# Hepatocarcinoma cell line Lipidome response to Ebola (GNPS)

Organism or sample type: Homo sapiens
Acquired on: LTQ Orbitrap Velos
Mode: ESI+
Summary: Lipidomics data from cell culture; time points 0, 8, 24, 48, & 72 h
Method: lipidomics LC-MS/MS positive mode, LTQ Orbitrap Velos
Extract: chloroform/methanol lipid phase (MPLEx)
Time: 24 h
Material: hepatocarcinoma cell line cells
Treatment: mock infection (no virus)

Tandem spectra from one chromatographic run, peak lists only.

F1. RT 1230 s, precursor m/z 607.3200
strong (>30%): 241.097 279.174 280.139 297.155 336.259 494.254 550.349
medium (5-30%): 223.125 224.095 242.112 298.188 335.275 343.114 354.225 400.219 438.228 493.287 551.335

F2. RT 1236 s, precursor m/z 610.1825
strong (>30%): 221.085 355.071
medium (5-30%): 149.045 239.095 266.999 281.052 285.010 299.062 400.985 415.037 418.996
weak (<5%): 344.977

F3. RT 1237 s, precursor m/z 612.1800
strong (>30%): 221.085 355.071 356.071 357.068
medium (5-30%): 149.045 222.085 223.081 239.095 266.999 281.052 283.049 285.010 286.010 287.007 299.062 301.060 402.984 417.036

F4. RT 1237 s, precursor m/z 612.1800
strong (>30%): 355.213 356.126 357.065
medium (5-30%): 221.193 281.129 372.190 578.220 579.202
weak (<5%): 371.147 373.153

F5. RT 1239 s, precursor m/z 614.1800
strong (>30%): 356.071 357.068 358.068 359.065
medium (5-30%): 149.045 151.042 221.084 222.085 223.081 239.095 283.048 285.010 286.010 287.007 301.059 355.070 402.982 403.982

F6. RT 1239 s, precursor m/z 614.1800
strong (>30%): 356.179 357.142 358.113 359.087
medium (5-30%): 283.101 355.183 373.144 580.223 581.205
weak (<5%): 374.159

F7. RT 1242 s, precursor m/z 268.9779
strong (>30%): 268.980
weak (<5%): 106.847 213.193 244.077

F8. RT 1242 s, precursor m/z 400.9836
strong (>30%): 321.237 322.250 386.038
medium (5-30%): 273.070 293.167 295.002 299.341 300.040 313.116 323.124 339.347 340.347 355.363 382.453 384.270 385.364
weak (<5%): 232.247 324.342

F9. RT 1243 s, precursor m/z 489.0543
strong (>30%): 400.985 418.996
medium (5-30%): 149.045

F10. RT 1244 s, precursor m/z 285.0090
strong (>30%): 267.129 269.085
medium (5-30%): 81.096 95.051 169.103 193.119 201.243 209.200 225.236 228.160 229.288 239.224 249.314
weak (<5%): 89.062

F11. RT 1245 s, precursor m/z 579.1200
strong (>30%): 221.078 223.182 239.234 281.077 301.061 355.210 356.100 357.155 417.119 491.153
medium (5-30%): 222.125 240.842 283.171 299.943 415.332 489.439 514.027 561.647

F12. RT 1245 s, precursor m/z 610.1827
strong (>30%): 221.085 355.070
medium (5-30%): 149.045 239.095 266.999 281.051 285.010 299.062 400.985 415.037 418.996

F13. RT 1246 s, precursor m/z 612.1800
strong (>30%): 221.085 355.070 356.071 357.068
medium (5-30%): 149.045 222.085 223.081 239.095 266.999 281.051 283.049 285.010 286.010 287.007 299.062 301.059 402.983 417.036

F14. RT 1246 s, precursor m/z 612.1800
strong (>30%): 355.115 356.144 357.122
medium (5-30%): 579.216
weak (<5%): 221.111 281.090 373.191

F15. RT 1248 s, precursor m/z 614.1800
strong (>30%): 357.068 358.068 359.066
medium (5-30%): 149.045 221.085 222.084 223.081 241.092 283.048 285.009 286.010 287.007 288.007 301.059 355.070 356.071 402.983 404.981

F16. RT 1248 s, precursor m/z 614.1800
strong (>30%): 356.100 357.066 358.076 359.088
medium (5-30%): 283.111 355.063 373.104 581.260
weak (<5%): 597.307

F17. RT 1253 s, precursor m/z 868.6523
strong (>30%): 810.729
medium (5-30%): 504.425 683.729 783.774 808.747
weak (<5%): 586.502

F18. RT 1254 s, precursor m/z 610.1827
strong (>30%): 221.085 355.071
medium (5-30%): 149.045 239.095 266.999 281.052 285.010 299.062 400.985 415.037 418.996
weak (<5%): 344.977

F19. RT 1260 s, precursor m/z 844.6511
strong (>30%): 659.677 703.634 784.656 786.695
medium (5-30%): 476.453 504.341 506.356 657.770 658.704 756.894 783.126 785.682 809.636 826.673
weak (<5%): 478.494 702.716 800.836 827.733

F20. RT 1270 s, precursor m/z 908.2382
strong (>30%): 281.051 285.010 299.062 341.018 355.070 359.029
medium (5-30%): 149.045 223.064 225.043 266.999 305.980 429.089 526.332

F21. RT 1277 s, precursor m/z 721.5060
strong (>30%): 184.069 574.373 579.792 580.674 661.482 663.545 703.641
medium (5-30%): 283.267 449.368 461.423 463.542 591.432 596.706 597.687 633.647 647.595 659.702 704.699

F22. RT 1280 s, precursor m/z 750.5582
strong (>30%): 184.026 625.572
medium (5-30%): 185.056 626.601 651.628 652.639 663.595
weak (<5%): 186.153

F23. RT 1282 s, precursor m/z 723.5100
strong (>30%): 593.350 599.586 625.575 663.580 664.588 705.651 706.495
medium (5-30%): 309.335 321.905 407.381 579.477 598.711 603.630 607.578 635.593 662.834 665.495 704.770

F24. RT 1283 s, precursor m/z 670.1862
strong (>30%): 149.045 221.085 225.043 341.018 355.070 359.029 429.089
medium (5-30%): 147.066 167.055 207.033 239.095 266.999 281.051 285.010 299.062 400.985 418.995 475.003

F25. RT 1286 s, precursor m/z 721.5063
strong (>30%): 184.202 580.626 703.884
medium (5-30%): 185.089 283.325 315.043 405.397 575.437 579.592 591.539 596.665 597.649 617.545 647.391 661.639 663.784 677.598 702.977

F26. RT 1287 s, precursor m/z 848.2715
strong (>30%): 184.073 285.010 355.070 359.029
medium (5-30%): 146.983 149.045 223.064 225.043 237.079 267.000 281.051 299.062 341.018 429.086 664.537
weak (<5%): 221.084 371.101 642.546

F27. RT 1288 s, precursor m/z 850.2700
strong (>30%): 184.074 355.071 357.068
medium (5-30%): 149.045 225.046 267.000 281.051 285.010 286.008 299.062 300.064 301.058 341.017 343.019 356.071 359.029 361.026 753.367

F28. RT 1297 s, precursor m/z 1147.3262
strong (>30%): 268.159 429.234 430.483 445.359 506.380 1090.917 1104.767 1112.772 1113.526
medium (5-30%): 431.338 480.417 651.269 695.458 798.873 965.804 1009.565 1028.593 1103.861

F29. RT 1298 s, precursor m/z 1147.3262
strong (>30%): 355.145 429.192 504.318 863.079 1112.328
medium (5-30%): 341.040 430.080 445.302 652.252 796.962 820.717 862.110 1019.090 1084.764 1104.468 1111.141 1129.863 1147.311

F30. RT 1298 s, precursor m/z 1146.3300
strong (>30%): 281.305 355.236 429.143 503.150 808.926 1051.825 1109.820 1111.443
medium (5-30%): 325.113 341.186 665.417 823.802 859.609 970.573 1083.969 1088.973 1095.453 1110.678

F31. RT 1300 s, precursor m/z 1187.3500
strong (>30%): 575.944 585.897 613.304 835.813 862.447 920.209 957.272 987.877 1001.148 1011.165 1087.072 1099.658 1108.862 1127.215 1128.916 1139.033 1169.356 1169.956

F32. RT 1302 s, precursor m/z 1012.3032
strong (>30%): 281.107 355.138 429.121 430.189 503.154 504.236 964.235
medium (5-30%): 267.141 299.147 341.099 342.154 356.216 371.156 372.219 445.147 446.265 502.433 978.383

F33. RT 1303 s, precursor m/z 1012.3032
strong (>30%): 281.003 355.028 429.180 503.185 963.214
medium (5-30%): 267.080 285.191 298.932 325.152 340.993 359.126 371.062 445.132 519.178 954.742 961.788 975.673 977.293

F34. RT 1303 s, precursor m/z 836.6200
strong (>30%): 184.057 776.688 777.647
medium (5-30%): 651.644 652.660 653.659 775.837

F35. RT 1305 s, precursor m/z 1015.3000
strong (>30%): 281.121 355.107 372.239 429.160 430.156 431.116 432.247 503.209 504.233 505.169 965.551 966.419 980.370
medium (5-30%): 282.136 341.112 343.098 356.150 506.200

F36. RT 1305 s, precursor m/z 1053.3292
strong (>30%): 755.725 757.395 891.304 965.181 968.626 993.759 1008.663 1035.420
medium (5-30%): 607.208 768.750 834.848 877.117 931.383 932.685 979.134 992.718 994.802 1017.664

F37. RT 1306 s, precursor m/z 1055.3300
strong (>30%): 711.523 833.355 835.052 853.835 879.176 892.755 966.349 967.261 970.738 994.886 1019.852 1037.122 1038.070
medium (5-30%): 620.559 835.713 871.939 974.335 1010.779

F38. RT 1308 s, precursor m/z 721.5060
strong (>30%): 184.074
medium (5-30%): 185.077

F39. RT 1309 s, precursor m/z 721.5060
strong (>30%): 184.040
medium (5-30%): 464.346 479.458 533.421 574.629 575.647 580.639 591.475 633.007 645.410 647.450 661.513 663.682 677.255 685.824 703.041 703.720 704.588

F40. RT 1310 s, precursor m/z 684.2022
strong (>30%): 149.045 221.085 225.043 341.018 355.071 359.029 429.089
medium (5-30%): 147.066 207.033 223.064 239.095 266.999 281.051 285.010 299.062 400.985 418.996 475.004

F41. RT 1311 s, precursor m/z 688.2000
strong (>30%): 430.185 431.160 432.134 433.106
medium (5-30%): 341.095 342.062 343.057 344.060 345.047 355.089 356.137 357.100 358.113 359.089 429.191
weak (<5%): 361.038

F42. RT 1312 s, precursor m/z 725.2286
strong (>30%): 469.261 595.459 600.677 601.539 651.677 665.416 666.582 681.656 682.610 706.818 707.760 708.682
medium (5-30%): 339.326 513.545 535.442 637.647 647.596 652.572

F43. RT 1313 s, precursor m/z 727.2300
strong (>30%): 325.098 326.350 343.291 363.365 403.463 429.034 437.687 453.403 459.451 504.985 551.485 563.599 595.379 597.472 600.514 681.689 709.150 709.843

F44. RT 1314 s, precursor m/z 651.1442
strong (>30%): 221.096 355.153 429.269 489.161 563.225 595.595 632.585 633.600 642.676
medium (5-30%): 295.317 393.274 408.404 465.907 521.409 523.365 589.637 591.534 608.656

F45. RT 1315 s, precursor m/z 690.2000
strong (>30%): 149.045 151.041 221.084 223.081 227.040 287.007 343.016 344.016 345.014 357.068 358.068 359.065 360.035 361.027 362.027 363.024 432.089 433.085

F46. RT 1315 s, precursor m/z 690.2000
strong (>30%): 431.159 432.151 433.133 434.119 435.194
medium (5-30%): 343.067 344.039 345.035 357.169 358.096 359.102 360.082 361.161 430.152
weak (<5%): 346.161 356.089

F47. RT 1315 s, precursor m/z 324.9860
strong (>30%): 123.115 251.289 267.226 289.239 307.240
medium (5-30%): 135.111 149.177 205.232 209.195 211.228 223.202 237.225 261.275 264.735 279.175 280.253 297.352 306.367

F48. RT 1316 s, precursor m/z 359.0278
strong (>30%): 269.159 270.020 271.045 285.166 286.132 287.107 288.095 341.356 342.869
medium (5-30%): 109.106 181.183 186.926 227.247 232.110 276.290 300.230 313.236 324.190

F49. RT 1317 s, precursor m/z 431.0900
strong (>30%): 149.045 342.019 343.016 361.026
medium (5-30%): 147.066 150.044 151.042 167.055 225.043 326.985 341.018 359.029 360.030 431.087

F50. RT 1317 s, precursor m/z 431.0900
strong (>30%): 342.080 343.062
medium (5-30%): 341.044 360.097 361.020
weak (<5%): 358.991

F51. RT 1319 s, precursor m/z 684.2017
strong (>30%): 149.045 221.085 225.043 341.018 355.071 359.029 429.089
medium (5-30%): 147.066 207.033 223.064 239.095 266.999 281.051 285.010 299.062 400.985 418.997 475.005

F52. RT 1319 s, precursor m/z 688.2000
strong (>30%): 149.045 221.084 223.080 225.044 287.007 341.018 342.019 343.016 344.015 345.014 356.072 357.068 359.059 360.029 361.027 362.026 363.024 431.085

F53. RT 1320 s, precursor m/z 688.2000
strong (>30%): 431.148 432.139 433.124
medium (5-30%): 341.036 343.067 344.149 345.122 355.158 356.265 357.106 358.150 359.188 429.187 430.153
weak (<5%): 361.139

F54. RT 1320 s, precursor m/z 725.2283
strong (>30%): 626.661 681.742 707.024 707.792 716.039
medium (5-30%): 221.140 264.798 366.218 504.406 551.620 589.498 607.578 627.685 637.410 664.573 666.623 708.643 717.055

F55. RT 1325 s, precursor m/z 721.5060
strong (>30%): 283.318 465.434 575.542 580.731 591.420 661.490 663.371 702.770 703.612
medium (5-30%): 184.101 491.473 505.482 551.657 633.558 647.542 677.629 685.939 704.605

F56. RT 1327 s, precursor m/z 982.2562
strong (>30%): 223.065 281.051 285.010 299.063 341.018 355.070 356.071 359.029
medium (5-30%): 147.902 149.046 235.816 236.945 286.010 411.116 459.270 519.241 716.111 899.218

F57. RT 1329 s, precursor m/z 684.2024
strong (>30%): 149.045 221.085 225.043 341.018 355.071 359.029 429.089
medium (5-30%): 207.033 223.064 239.095 266.999 281.052 285.010 299.062 400.985 418.995 475.003
weak (<5%): 167.056

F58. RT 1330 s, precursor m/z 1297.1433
strong (>30%): 1249.199 1263.312
medium (5-30%): 1161.219 1175.171 1262.595 1265.288
weak (<5%): 1264.473

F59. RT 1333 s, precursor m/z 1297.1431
strong (>30%): 1174.099 1262.067
medium (5-30%): 1160.102 1248.197 1264.104

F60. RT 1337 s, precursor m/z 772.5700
strong (>30%): 184.073 341.307 342.308 343.310 631.554
medium (5-30%): 131.991 229.131 329.055 338.162 352.664 438.811 738.462

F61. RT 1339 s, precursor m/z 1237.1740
strong (>30%): 1101.231 1115.222 1189.306 1203.374
medium (5-30%): 1013.097 1027.214 1100.238 1188.609 1202.648 1205.120 1221.266
weak (<5%): 939.169 967.094

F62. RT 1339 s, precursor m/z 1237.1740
strong (>30%): 1100.161 1114.217 1188.248 1202.277
medium (5-30%): 1012.192 1026.205 1099.160 1113.271 1201.345 1203.430 1204.317 1220.368

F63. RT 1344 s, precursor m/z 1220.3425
strong (>30%): 429.135 430.152 503.206 504.268 1133.045 1186.582
medium (5-30%): 299.186 341.181 355.203 356.104 371.245 419.398 600.525 1170.498 1171.462 1185.598 1203.373 1204.047

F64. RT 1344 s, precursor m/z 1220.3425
strong (>30%): 341.230 429.015 503.263 1132.094 1184.934 1185.664
medium (5-30%): 281.084 324.968 355.161 530.309 815.800 935.524 974.822 1115.535 1139.231 1168.985 1183.814 1202.638

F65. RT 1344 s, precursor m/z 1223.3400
strong (>30%): 357.041 358.197 415.092 503.235 506.127 545.962 788.604 909.427 938.714 1172.648 1178.717 1188.469 1210.804
medium (5-30%): 341.135 533.306 1132.833 1138.059 1170.823

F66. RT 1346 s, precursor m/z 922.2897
strong (>30%): 281.051 285.010 341.018 355.070 359.029
medium (5-30%): 146.982 149.045 223.064 225.043 266.999 299.062 429.088

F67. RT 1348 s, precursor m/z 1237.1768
strong (>30%): 1101.221 1115.222 1131.431 1189.196 1203.412 1221.417
medium (5-30%): 939.107 966.120 1013.141 1025.283 1026.128 1027.261 1100.590 1129.611 1130.776 1202.714 1205.258 1220.638

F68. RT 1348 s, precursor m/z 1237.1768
strong (>30%): 1100.094 1114.273 1130.196 1188.304
medium (5-30%): 938.132 1012.171 1026.032 1099.187 1112.803 1113.659 1129.149 1187.492 1201.749 1202.427 1203.377 1204.242 1220.041
weak (<5%): 966.226

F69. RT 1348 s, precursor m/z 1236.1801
strong (>30%): 1099.082 1113.199 1129.073 1187.180 1201.307 1218.983
medium (5-30%): 965.188 1011.114 1025.099 1186.532 1200.364 1203.294
weak (<5%): 877.070 1129.789

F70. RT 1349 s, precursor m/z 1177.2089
strong (>30%): 1041.302 1129.389 1161.265
medium (5-30%): 850.190 865.338 879.219 952.210 953.135 967.223 1040.362 1055.108 1055.992 1057.368 1071.503 1128.467 1143.099 1145.389 1160.098

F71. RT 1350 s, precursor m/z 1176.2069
strong (>30%): 1039.113 1053.151 1127.221 1159.088
medium (5-30%): 743.127 877.065 951.231 965.228 1086.881 1088.236 1091.644 1126.019 1141.285 1143.230 1147.273
weak (<5%): 803.204 1069.295 1157.854

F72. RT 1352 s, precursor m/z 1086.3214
strong (>30%): 281.101 355.125 356.213 429.283 503.216 504.201 1038.517 1052.595
medium (5-30%): 267.139 282.109 325.012 341.066 371.184 430.190 445.284 578.258 1036.467 1037.764

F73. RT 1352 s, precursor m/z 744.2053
strong (>30%): 149.045 221.084 225.043 281.051 299.062 341.018 355.070 359.029 415.037
medium (5-30%): 147.066 167.056 239.095 267.000 285.010 326.966 344.977 400.985 429.088

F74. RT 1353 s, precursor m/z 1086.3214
strong (>30%): 355.099 429.148 503.170 1037.277 1051.510
medium (5-30%): 267.043 281.080 285.036 299.035 341.054 359.042 371.099 445.132 577.318 799.078 982.294 1036.089 1070.337
